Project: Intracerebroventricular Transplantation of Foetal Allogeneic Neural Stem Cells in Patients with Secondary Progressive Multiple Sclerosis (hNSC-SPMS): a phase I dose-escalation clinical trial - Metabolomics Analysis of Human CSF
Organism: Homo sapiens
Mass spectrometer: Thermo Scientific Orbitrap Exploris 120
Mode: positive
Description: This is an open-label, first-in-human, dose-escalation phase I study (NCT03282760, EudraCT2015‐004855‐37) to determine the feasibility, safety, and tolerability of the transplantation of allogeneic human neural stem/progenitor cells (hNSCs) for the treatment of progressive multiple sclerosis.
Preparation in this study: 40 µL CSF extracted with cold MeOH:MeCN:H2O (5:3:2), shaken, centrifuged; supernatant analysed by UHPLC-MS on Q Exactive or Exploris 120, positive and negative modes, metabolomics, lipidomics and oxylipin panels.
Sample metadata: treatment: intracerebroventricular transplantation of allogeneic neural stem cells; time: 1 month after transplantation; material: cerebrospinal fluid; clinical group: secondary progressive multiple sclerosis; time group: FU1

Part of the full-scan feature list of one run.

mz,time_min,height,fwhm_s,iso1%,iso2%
618.102,2.55,2.8e5,1,41,-
463.303,2.55,1.4e5,2,-,-
346.272,2.55,1.3e5,3,-,-
122.970,2.55,1.1e5,5,-,-
324.290,2.55,8.7e4,3,-,-
158.096,2.55,7.6e4,6,-,-
772.076,2.55,5.5e4,5,-,-
133.960,2.55,5.2e4,6,-,-
392.314,2.56,2.0e5,1,-,-
769.561,2.56,1.8e5,5,-,-
784.078,2.56,1.6e5,6,-,-
554.176,2.56,1.4e5,5,53,-
419.277,2.56,1.4e5,2,-,-
278.248,2.56,1.3e5,3,-,-
797.085,2.56,1.3e5,5,-,-
370.332,2.56,1.1e5,1,-,-
756.554,2.56,9.6e4,6,-,-
375.251,2.56,9.2e4,1,-,-
917.153,2.56,7.6e4,3,-,-
919.152,2.56,6.2e4,4,-,-
433.065,2.56,6.2e4,2,-,-
821.589,2.56,6.0e4,5,-,-
933.204,2.56,5.9e4,6,-,-
132.102,2.56,5.9e4,4,-,-
852.231,2.56,4.2e5,2,67,65
390.298,2.56,2.7e5,1,-,-
87.092,2.56,1.8e5,1,-,-
808.077,2.56,1.6e5,6,81,-
637.109,2.56,1.5e5,1,-,-
334.311,2.56,1.1e5,1,-,-
363.251,2.56,9.7e4,1,-,-
632.154,2.56,8.9e4,1,-,-
706.173,2.56,7.8e4,1,-,-
131.962,2.56,7.8e4,6,-,-
856.229,2.56,7.1e4,1,-,-
561.129,2.56,6.9e4,5,-,-
914.196,2.56,6.2e4,3,55,-
931.205,2.56,6.0e4,6,-,-
368.316,2.56,1.2e5,1,-,-
861.181,2.56,7.6e4,1,-,-
88.076,2.56,5.7e4,2,-,-
912.198,2.57,7.7e4,7,-,-
484.151,2.58,9.7e5,2,-,-
830.568,2.58,8.3e5,2,-,-
300.061,2.58,6.5e5,2,-,-
508.189,2.58,6.1e5,2,27,-
150.044,2.58,5.0e5,2,-,-
73.047,2.58,4.7e5,1,-,-
282.051,2.58,4.0e5,1,-,-
829.555,2.58,3.3e5,2,-,-
754.536,2.58,3.3e5,2,42,-
375.095,2.58,3.1e5,2,-,-
174.040,2.58,2.7e5,2,-,-
225.043,2.58,2.6e5,1,-,-
147.064,2.58,2.6e5,1,-,-
341.266,2.58,2.5e5,1,-,-
856.583,2.58,2.5e5,2,61,-
504.084,2.58,2.5e5,2,-,-
323.077,2.58,2.4e5,2,-,-
283.048,2.58,2.4e5,2,-,-
359.029,2.58,2.3e5,2,-,-
324.075,2.58,2.1e5,2,-,-
734.570,2.58,2.0e5,2,-,-
226.060,2.58,2.0e5,1,-,-
767.577,2.58,1.8e5,2,-,-
851.557,2.58,1.7e5,2,-,-
267.036,2.58,1.4e5,1,-,-
793.593,2.58,1.1e5,3,-,-
270.978,2.58,1.0e5,3,-,-
217.105,2.58,9.8e4,4,-,-
470.090,2.58,6.7e5,1,28,44
177.040,2.58,5.6e5,1,-,-
191.071,2.58,3.7e5,1,-,-
207.033,2.58,3.7e5,1,-,-
338.109,2.58,3.3e5,1,-,-
242.074,2.58,2.8e5,1,-,-
249.058,2.58,2.7e5,1,-,-
207.087,2.58,2.6e5,1,-,-
147.066,2.58,2.3e5,1,-,-
271.227,2.58,2.2e5,2,-,-
331.284,2.58,2.1e5,2,-,-
169.035,2.58,2.0e5,1,-,-
517.050,2.58,1.8e5,2,-,-
814.573,2.58,1.7e5,2,-,-
100.076,2.58,1.3e5,2,-,-
67.042,2.58,1.2e5,4,-,-
818.605,2.58,1.1e5,2,-,-
150.128,2.58,1.0e5,3,-,-
88.113,2.58,9.7e4,2,-,-
898.555,2.58,9.7e4,4,-,-
153.139,2.58,8.9e4,2,-,-
105.043,2.58,8.6e4,2,-,-
327.251,2.59,6.7e5,2,25,-
264.090,2.59,3.6e5,2,-,-
818.568,2.59,3.1e5,2,-,-
816.589,2.59,2.4e5,3,-,-
790.573,2.59,2.1e5,2,-,-
726.561,2.59,1.1e5,2,-,-
522.598,2.59,1.1e5,2,-,-
341.361,2.59,1.0e5,3,-,-
857.186,2.59,8.2e5,2,86,65
140.068,2.59,2.4e5,2,-,-
374.303,2.59,1.7e5,2,-,-
932.206,2.59,1.4e5,2,-,-
385.293,2.59,1.2e5,4,-,-
926.250,2.59,1.1e5,2,-,-
637.109,2.60,6.5e5,1,-,-
110.020,2.60,5.1e5,6,-,-
303.253,2.60,3.2e5,1,-,-
917.153,2.60,3.0e5,1,52,-
340.358,2.60,2.4e5,2,-,-
632.154,2.60,2.1e5,1,-,-
855.229,2.60,1.0e5,4,-,-
75.100,2.60,7.8e4,2,-,-
390.111,2.60,7.2e4,1,-,-
702.214,2.60,7.8e5,5,68,-
283.224,2.60,3.1e5,1,-,-
285.243,2.60,1.9e5,1,-,-
89.507,2.60,1.8e5,8,-,-
933.204,2.60,1.6e5,1,-,-
896.543,2.60,6.1e4,3,-,-
270.279,2.61,4.5e5,1,-,-
705.212,2.61,1.5e5,4,-,-
693.476,2.61,7.7e4,2,-,-
688.521,2.61,7.6e4,2,-,-
807.636,2.61,6.1e4,2,-,-
145.979,2.61,5.7e5,5,-,-
561.111,2.61,1.9e5,2,39,-
913.198,2.61,1.3e5,5,-,-
413.091,2.61,1.1e5,6,-,-
124.968,2.61,6.8e4,4,-,-
213.142,2.61,5.5e4,3,-,-
285.335,2.61,5.5e4,2,-,-
819.608,2.61,5.1e4,1,-,-
644.495,2.61,1.7e5,2,-,-
545.080,2.61,1.3e5,1,-,-
311.220,2.61,1.3e5,2,-,-
540.124,2.61,9.7e4,1,-,-
780.211,2.61,7.1e4,1,-,-
149.997,2.61,6.1e4,5,-,-
556.156,2.62,1.4e5,2,40,-
783.167,2.62,1.3e5,2,75,50
521.118,2.62,1.1e5,3,50,-
778.212,2.62,9.0e4,2,-,-
523.097,2.62,5.2e4,2,-,-
613.148,2.62,7.2e5,1,48,30
711.128,2.62,2.6e5,2,67,-
373.081,2.62,2.2e5,1,-,-
639.125,2.62,2.1e5,1,35,-
447.101,2.62,1.5e5,2,-,-
706.172,2.62,1.4e5,1,-,-
538.181,2.62,1.3e5,2,38,-
762.181,2.62,1.0e5,4,65,54
228.232,2.63,7.6e5,1,-,-
357.067,2.63,1.3e5,1,-,-
914.196,2.63,1.2e5,5,61,-
572.151,2.63,8.7e4,1,-,-
611.169,2.63,7.7e4,2,-,-
600.469,2.63,3.1e5,2,32,-
554.176,2.63,2.8e5,2,-,-
605.424,2.63,2.4e5,2,34,-
912.198,2.63,1.8e5,5,-,-
557.446,2.63,1.5e5,2,-,-
423.308,2.63,1.5e5,1,-,-
767.137,2.63,7.6e4,3,-,-
776.233,2.63,6.3e4,5,-,-
594.158,2.63,6.1e4,1,-,-
711.166,2.63,6.1e4,6,-,-
163.996,2.63,5.5e4,4,-,-
109.023,2.63,5.4e4,4,-,-
835.124,2.63,5.4e4,4,-,-
622.079,2.63,5.4e4,2,-,-
561.398,2.64,5.3e5,2,29,-
637.109,2.64,1.7e5,1,-,-
350.305,2.64,1.5e5,2,-,-
632.154,2.64,1.4e5,1,-,-
75.100,2.64,6.9e4,10,-,-
782.189,2.64,5.1e4,2,-,-
637.306,2.64,6.1e5,1,40,-
372.287,2.64,2.1e5,2,22,-
700.314,2.64,1.5e5,1,-,-
727.275,2.64,1.0e5,1,-,-
682.364,2.64,7.6e4,1,-,-
161.997,2.64,7.4e4,5,-,-
517.371,2.65,7.3e5,2,32,-
556.442,2.65,5.1e5,2,-,-
745.154,2.65,8.6e4,5,-,-
512.416,2.65,8.0e5,2,30,-
100.112,2.65,6.7e4,8,-,-
468.390,2.65,9.2e5,2,27,-
613.148,2.65,6.2e5,2,51,38
657.112,2.65,1.4e5,1,-,-
658.206,2.66,1.9e5,1,50,43
651.104,2.66,1.0e5,1,-,-
652.104,2.66,8.7e4,1,-,-
784.925,2.66,5.1e4,1,128,-
254.248,2.66,2.8e5,2,-,-
329.160,2.66,1.8e5,4,-,-
668.178,2.66,1.2e5,2,-,-
299.258,2.66,1.1e5,1,-,-
269.211,2.66,8.8e4,6,-,-
361.222,2.66,7.5e4,12,-,-
762.912,2.66,6.2e4,1,-,-
253.216,2.66,5.7e4,3,-,-
199.180,2.66,5.1e4,6,-,-
901.574,2.67,6.9e4,5,-,-
424.363,2.67,7.1e5,2,26,-
80.050,2.67,4.6e5,13,-,-
380.337,2.67,4.4e5,2,22,-
708.152,2.67,2.8e5,1,-,-
713.107,2.67,2.5e5,1,61,50
548.301,2.67,1.8e5,1,30,-
553.256,2.67,1.7e5,1,-,-
363.311,2.67,1.3e5,2,-,-
348.287,2.67,9.0e4,3,-,-
710.150,2.67,8.7e4,1,-,-
810.092,2.67,8.4e4,4,-,-
792.552,2.68,3.8e5,5,79,-
808.077,2.68,2.9e5,4,-,-
118.086,2.68,2.5e5,13,-,-
427.303,2.68,2.5e5,1,-,-
545.080,2.68,2.4e5,1,34,-
806.061,2.68,2.1e5,3,-,-
690.141,2.68,1.9e5,1,45,-
784.078,2.68,1.7e5,8,57,-
819.574,2.68,1.7e5,4,-,-
531.274,2.68,1.5e5,1,-,-
797.084,2.68,1.5e5,5,42,-
655.104,2.68,1.3e5,1,-,-
772.076,2.68,7.5e4,4,-,-
743.378,2.68,7.2e4,2,-,-
343.787,2.68,7.0e4,11,-,-
817.559,2.68,7.0e4,2,-,-
798.598,2.68,6.7e4,9,-,-
829.062,2.68,5.5e4,3,-,-
833.084,2.68,5.2e4,4,-,-
113.071,2.68,9.1e5,1,-,-
124.087,2.68,8.8e5,1,-,-
763.084,2.68,1.6e5,1,-,-
87.092,2.68,1.4e5,2,-,-
764.084,2.68,1.4e5,1,-,-
731.607,2.68,1.3e5,2,47,-
742.575,2.68,1.1e5,5,37,-
228.196,2.68,1.0e5,2,-,-
763.595,2.68,6.7e4,2,-,-
552.636,2.68,6.5e4,13,-,-
88.076,2.68,6.5e4,6,-,-
242.212,2.68,6.2e4,2,-,-
791.576,2.68,5.8e4,4,-,-
229.141,2.68,5.5e4,13,-,-
158.964,2.69,7.7e5,2,-,-
313.114,2.69,7.6e5,2,-,-
341.266,2.69,5.0e5,2,-,-
135.003,2.69,4.4e5,2,-,-
171.943,2.69,3.8e5,1,-,-
392.314,2.69,2.1e5,2,-,-
872.539,2.69,2.0e5,5,53,-
173.941,2.69,1.8e5,1,-,-
792.590,2.69,1.4e5,12,-,-
443.335,2.69,1.4e5,3,-,-
427.246,2.69,1.3e5,1,-,-
811.669,2.69,1.3e5,9,50,-
789.619,2.69,1.1e5,2,-,-
213.142,2.69,9.4e4,3,-,-
746.606,2.69,9.2e4,2,-,-
796.622,2.69,8.7e4,5,81,-
896.542,2.69,8.7e4,2,-,-
304.300,2.69,7.2e4,7,-,-
335.096,2.69,6.5e4,2,-,-
746.570,2.69,5.5e4,4,-,-
487.361,2.69,5.5e4,3,-,-
862.555,2.69,5.5e4,2,79,-
751.573,2.69,5.5e4,8,-,-
400.312,2.69,5.3e4,3,-,-
814.546,2.69,5.2e4,3,109,-
827.047,2.69,5.1e4,2,121,-
281.051,2.69,4.6e5,2,-,-
322.078,2.69,4.4e5,1,-,-
316.092,2.69,2.8e5,1,-,-
300.061,2.69,2.6e5,1,-,-
317.090,2.69,1.8e5,1,-,-
338.127,2.69,1.7e5,1,-,-
337.129,2.69,1.4e5,1,-,-
264.090,2.69,1.4e5,2,-,-
314.113,2.69,1.3e5,1,-,-
171.149,2.69,1.1e5,11,-,-
338.109,2.69,1.0e5,2,-,-
744.591,2.69,1.0e5,5,60,-
282.051,2.69,9.4e4,1,-,-
324.075,2.69,8.8e4,1,-,-
773.075,2.69,6.5e4,1,-,-
768.118,2.69,6.5e4,1,-,-
944.557,2.69,5.8e4,5,-,-
782.061,2.70,5.3e5,4,52,-
793.559,2.70,4.4e5,5,86,-
769.561,2.70,2.2e5,4,81,-
797.589,2.70,1.4e5,4,-,-
785.654,2.70,8.5e4,7,-,-
566.889,2.70,6.7e4,4,-,-
779.542,2.70,6.4e4,3,-,-
832.077,2.70,6.1e4,3,-,-
438.379,2.70,5.9e4,4,-,-
852.560,2.70,5.6e4,5,-,-
857.186,2.70,8.3e5,5,81,-
570.171,2.70,8.0e5,1,35,29
355.070,2.70,4.1e5,2,-,-
781.054,2.70,3.9e5,5,-,-
807.069,2.70,3.5e5,5,-,-
817.193,2.70,3.1e5,5,-,-
521.118,2.70,2.8e5,1,34,-
820.582,2.70,1.9e5,4,76,-
399.308,2.70,1.9e5,4,-,-
754.061,2.70,5.6e4,2,-,-
853.231,2.70,9.6e5,2,-,-
505.087,2.70,2.7e5,1,30,20
523.098,2.70,6.9e4,2,-,-
818.061,2.70,6.2e4,7,-,-
105.954,2.71,7.9e5,3,-,-
336.326,2.71,7.2e5,2,29,-
376.319,2.71,5.7e5,2,-,-
145.979,2.71,4.8e5,6,-,-
357.301,2.71,6.5e4,9,-,-
595.137,2.71,6.0e4,3,-,-
880.261,2.71,5.9e4,2,-,-
745.154,2.71,5.1e4,1,-,-
429.319,2.71,7.3e5,1,-,-
859.184,2.71,5.9e5,5,-,-
425.110,2.71,5.8e5,1,22,16
355.282,2.71,2.5e5,4,23,-
403.128,2.71,2.5e5,1,-,-
170.096,2.71,1.1e5,13,-,-
420.154,2.71,9.9e4,1,-,-
350.306,2.71,6.4e4,1,-,-
854.229,2.72,7.7e5,4,44,-
550.629,2.72,6.1e5,38,-,-
247.167,2.72,2.9e5,12,-,-
818.192,2.72,2.4e5,4,76,37
763.084,2.72,2.0e5,1,-,-
655.104,2.72,1.6e5,2,66,-
621.078,2.72,1.1e5,4,-,-
630.193,2.72,8.0e4,7,-,-
394.353,2.72,6.2e4,4,-,-
695.097,2.72,6.0e4,3,-,-
613.148,2.72,5.7e4,2,-,-
354.337,2.72,5.6e4,2,-,-
385.293,2.72,8.9e5,1,24,-
263.237,2.72,4.2e5,1,24,-
380.337,2.72,2.6e5,1,-,-
846.114,2.72,2.3e5,3,59,-
840.158,2.72,2.2e5,3,67,68
245.227,2.72,7.4e4,1,-,-
350.327,2.72,6.3e4,4,-,-
147.986,2.72,5.1e4,3,-,-
860.183,2.73,2.9e5,4,57,24
141.102,2.73,5.6e4,10,-,-
319.284,2.73,1.1e5,1,-,-
387.311,2.73,7.9e4,2,-,-
427.303,2.74,8.8e5,1,23,-
341.266,2.74,8.7e5,1,23,-
845.113,2.74,2.3e5,3,-,-
616.122,2.74,1.2e5,2,47,-
326.306,2.74,1.1e5,2,-,-
622.078,2.74,7.6e4,3,-,-
848.112,2.74,7.0e4,3,-,-
242.096,2.74,5.5e4,3,-,-
745.154,2.74,5.5e4,1,-,-
348.287,2.75,1.9e5,2,-,-
817.559,2.75,5.8e4,2,-,-
133.960,2.75,5.5e4,10,-,-
876.267,2.75,2.0e5,3,70,-
343.286,2.75,1.3e5,2,-,-
785.146,2.75,1.3e5,2,-,-
781.190,2.75,1.2e5,2,64,39
663.466,2.75,1.1e5,2,-,-
780.191,2.75,9.4e4,2,-,-
874.180,2.75,7.0e4,5,-,-
776.233,2.75,6.2e4,6,-,-
114.066,2.75,5.2e4,7,-,-
297.240,2.76,2.6e5,2,13,-
871.181,2.76,1.6e5,4,-,-
308.026,2.76,1.2e5,3,-,-
786.147,2.76,1.2e5,2,79,-
719.228,2.76,1.1e5,3,-,-
658.511,2.76,1.1e5,2,49,-
724.184,2.77,7.0e4,4,-,-
503.108,2.77,6.4e4,3,-,-
721.185,2.77,3.4e5,3,51,37
878.285,2.77,3.0e5,4,89,60
614.484,2.77,2.3e5,2,33,-
593.158,2.77,1.9e5,6,43,29
635.148,2.77,1.0e5,8,-,-
131.962,2.77,8.2e4,6,-,-
716.230,2.78,5.0e5,3,65,40
861.204,2.78,3.8e5,3,35,-
877.189,2.78,3.0e5,5,76,61
872.182,2.78,1.7e5,3,75,-
69.045,2.78,1.3e5,9,-,-
705.213,2.78,1.0e5,3,-,-
132.102,2.78,5.3e4,5,-,-
570.458,2.78,3.0e5,1,32,-
